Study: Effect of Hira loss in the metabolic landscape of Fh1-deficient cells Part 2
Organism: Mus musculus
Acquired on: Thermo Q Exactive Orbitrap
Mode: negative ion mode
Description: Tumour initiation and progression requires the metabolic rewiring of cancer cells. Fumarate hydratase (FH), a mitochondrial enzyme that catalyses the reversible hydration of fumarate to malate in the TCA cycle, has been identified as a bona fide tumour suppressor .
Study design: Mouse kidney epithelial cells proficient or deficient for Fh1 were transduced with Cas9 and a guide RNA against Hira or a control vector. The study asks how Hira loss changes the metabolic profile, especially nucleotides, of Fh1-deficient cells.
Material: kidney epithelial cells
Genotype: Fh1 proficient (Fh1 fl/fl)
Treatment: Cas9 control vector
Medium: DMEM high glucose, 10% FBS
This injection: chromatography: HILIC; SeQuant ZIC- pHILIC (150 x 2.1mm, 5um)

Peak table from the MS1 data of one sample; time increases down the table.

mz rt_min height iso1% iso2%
334.897 18.74 2.8e5 - -
268.925 18.74 1.2e5 - -
346.855 18.74 1.1e5 - -
89.025 18.77 7.6e5 - -
240.890 18.77 1.2e5 - -
386.847 18.77 9.2e4 - -
99.009 18.77 7.3e4 - -
84.009 18.79 4.8e5 - -
272.922 18.81 7.6e4 - -
138.020 18.83 7.1e5 - -
102.056 18.83 2.8e5 - -
194.906 18.85 1.3e5 - -
146.966 18.85 1.0e5 - -
142.051 18.92 9.9e4 - -
89.025 18.94 7.8e5 - -
115.040 18.96 4.1e5 - -
148.041 18.98 7.3e5 - -
264.908 18.98 1.7e5 - -
140.919 18.98 1.2e5 - -
84.009 19.02 4.8e5 - -
266.929 19.07 1.3e5 - -
370.873 19.07 9.9e4 - -
330.881 19.07 9.5e4 - -
142.051 19.07 8.0e4 - -
98.025 19.09 7.0e5 - -
116.929 19.09 4.7e5 - -
85.030 19.09 4.1e5 - -
99.926 19.09 8.3e4 - -
73.030 19.11 5.2e5 - -
102.056 19.15 2.9e5 - -
224.916 19.17 2.6e5 - -
138.020 19.22 7.1e5 - -
102.064 19.22 3.8e5 - -
78.959 19.22 1.1e5 - -
89.025 19.24 7.8e5 - -
101.024 19.24 3.4e5 - -
246.930 19.26 1.1e5 - -
121.051 19.28 7.2e4 - -
118.952 19.41 9.1e4 - -
338.989 19.41 8.4e4 - -
101.024 19.45 3.5e5 6 -
142.051 19.49 9.4e4 - -
89.025 19.54 7.6e5 - -
158.944 19.56 2.0e5 - -
200.958 19.56 1.6e5 - -
180.958 19.58 1.2e5 - -
73.030 19.60 5.2e5 - -
102.064 19.62 4.0e5 - -
94.981 19.64 7.6e5 - -
143.916 19.64 2.4e5 - -
84.009 19.66 4.1e5 4 -
260.892 19.66 7.5e4 - -
138.020 19.73 6.8e5 - -
94.981 19.75 7.2e5 3 -
84.009 19.75 3.8e5 - -
222.915 19.75 1.1e5 - -
89.025 19.77 8.2e5 - -
115.040 19.81 4.1e5 - -
73.030 19.84 5.2e5 - -
84.009 19.88 4.0e5 - -
101.024 19.88 3.6e5 - -
85.030 19.90 4.3e5 - -
89.025 19.96 8.1e5 - -
78.959 19.96 8.3e4 - -
101.024 19.98 3.6e5 7 -
138.020 20.01 6.5e5 - -
115.040 20.13 3.8e5 - -
138.020 20.15 6.9e5 - -
102.064 20.15 3.8e5 - -
142.051 20.18 9.3e4 - -
84.009 20.20 4.0e5 - -
78.959 20.20 8.7e4 - -
98.025 20.24 7.5e5 - -
73.030 20.24 4.9e5 - -
138.020 20.30 6.9e5 - -
115.040 20.30 4.0e5 - -
127.015 20.30 2.4e5 - -
89.025 20.33 8.3e5 - -
101.024 20.33 3.5e5 - -
121.051 20.33 8.5e4 - -
120.972 20.37 2.2e5 - -
140.966 20.37 1.1e5 - -
176.942 20.37 7.8e4 - -
194.952 20.39 9.8e4 - -
91.040 20.41 3.0e5 - -
78.959 20.43 8.3e4 - -
74.994 20.45 1.0e5 - -
102.056 20.52 3.0e5 - -
118.009 20.52 7.8e4 - -
87.009 20.54 4.4e5 - -
84.009 20.54 3.5e5 - -
170.102 20.54 1.6e5 - -
142.051 20.54 9.0e4 - -
90.971 20.60 3.6e5 - -
191.020 20.62 3.2e5 - -
196.941 20.62 7.2e4 - -
114.952 20.69 9.0e4 - -
115.040 20.71 3.9e5 - -
156.943 20.71 1.6e5 - -
136.052 20.71 1.2e5 - -
121.041 20.71 1.1e5 - -
89.025 20.73 8.5e5 - -
73.030 20.75 5.3e5 - -
109.041 20.75 2.8e5 - -
114.020 20.75 2.2e5 - -
83.025 20.75 1.7e5 - -
156.949 20.75 9.4e4 - -
148.052 20.75 9.1e4 - -
94.981 20.77 6.7e5 - -
143.916 20.77 2.8e5 - -
99.926 20.77 2.0e5 - -
122.036 20.77 7.7e4 - -
134.986 20.81 9.9e4 - -
138.020 20.84 7.1e5 - -
115.040 20.84 4.1e5 - -
101.024 20.84 3.7e5 - -
172.970 20.90 1.1e5 - -
125.036 20.92 9.8e4 - -
136.052 20.92 9.3e4 - -
138.020 20.94 7.0e5 - -
116.929 20.96 3.1e5 - -
98.025 21.03 7.7e5 - -
84.009 21.03 4.2e5 - -
101.024 21.05 3.9e5 - -
127.015 21.07 2.6e5 - -
138.020 21.15 7.5e5 - -
87.009 21.15 4.3e5 - -
115.040 21.15 3.9e5 9 -
84.009 21.15 3.5e5 - -
116.929 21.15 3.1e5 - -
106.041 21.18 2.0e5 - -
235.122 21.18 1.7e5 17 -
89.025 21.28 7.7e5 - -
142.051 21.30 9.6e4 - -
101.024 21.37 3.6e5 - -
94.981 21.45 6.8e5 - -
98.025 21.60 7.3e5 - -
94.993 21.60 5.5e5 - -
89.025 21.66 7.3e5 - -
94.981 21.69 7.2e5 - -
219.187 21.69 1.1e5 - -
138.020 21.71 7.3e5 - -
102.064 21.71 4.2e5 - -
115.040 21.71 4.1e5 - -
89.025 21.81 6.8e5 - -
94.981 21.83 7.1e5 - -
85.030 21.86 4.3e5 - -
138.020 21.88 7.5e5 - -
128.035 21.90 9.1e5 - -
117.019 21.90 5.0e5 - -
116.929 21.92 5.0e5 - -
89.025 21.94 7.0e5 - -
94.981 22.00 7.3e5 - -
106.041 22.03 1.9e5 - -
83.025 22.03 1.3e5 - -
138.020 22.05 7.7e5 - -
102.064 22.05 4.5e5 - -
138.020 22.13 7.0e5 - -
102.056 22.13 2.9e5 - -
142.051 22.13 9.3e4 - -
89.025 22.15 7.0e5 - -
98.025 22.24 7.2e5 - -
84.009 22.24 5.3e5 5 -
118.051 22.24 2.0e5 - -
106.041 22.24 1.2e5 - -
73.030 22.26 5.7e5 - -
96.970 22.32 8.1e5 - -
87.009 22.32 4.4e5 - -
142.051 22.34 9.0e4 - -
101.025 22.37 3.1e5 - -
94.981 22.41 7.7e5 - -
429.184 22.41 1.7e5 - -
138.020 22.43 7.6e5 - -
115.040 22.51 3.9e5 - -
89.025 22.54 6.5e5 - -
142.051 22.56 8.2e4 - -
100.986 22.58 4.0e5 - -
101.024 22.60 3.0e5 - -
89.025 22.64 6.9e5 - -
115.040 22.64 4.0e5 - -
102.056 22.69 2.7e5 - -
134.061 22.69 2.4e5 - -
94.981 22.71 7.6e5 - -
118.051 22.71 1.8e5 - -
100.986 22.75 3.9e5 - -
117.019 22.77 5.1e5 - -
134.061 22.77 2.7e5 - -
102.056 22.81 2.4e5 - -
138.020 22.86 8.0e5 - -
115.040 22.86 4.0e5 - -
100.986 22.92 4.0e5 - -
118.051 22.94 1.9e5 - -
89.025 23.02 6.4e5 - -
142.051 23.11 7.7e4 - -
138.020 23.13 7.9e5 - -
129.056 23.13 3.3e5 - -
115.040 23.15 3.8e5 - -
94.981 23.20 8.1e5 - -
100.986 23.20 4.2e5 - -
106.041 23.20 1.0e5 - -
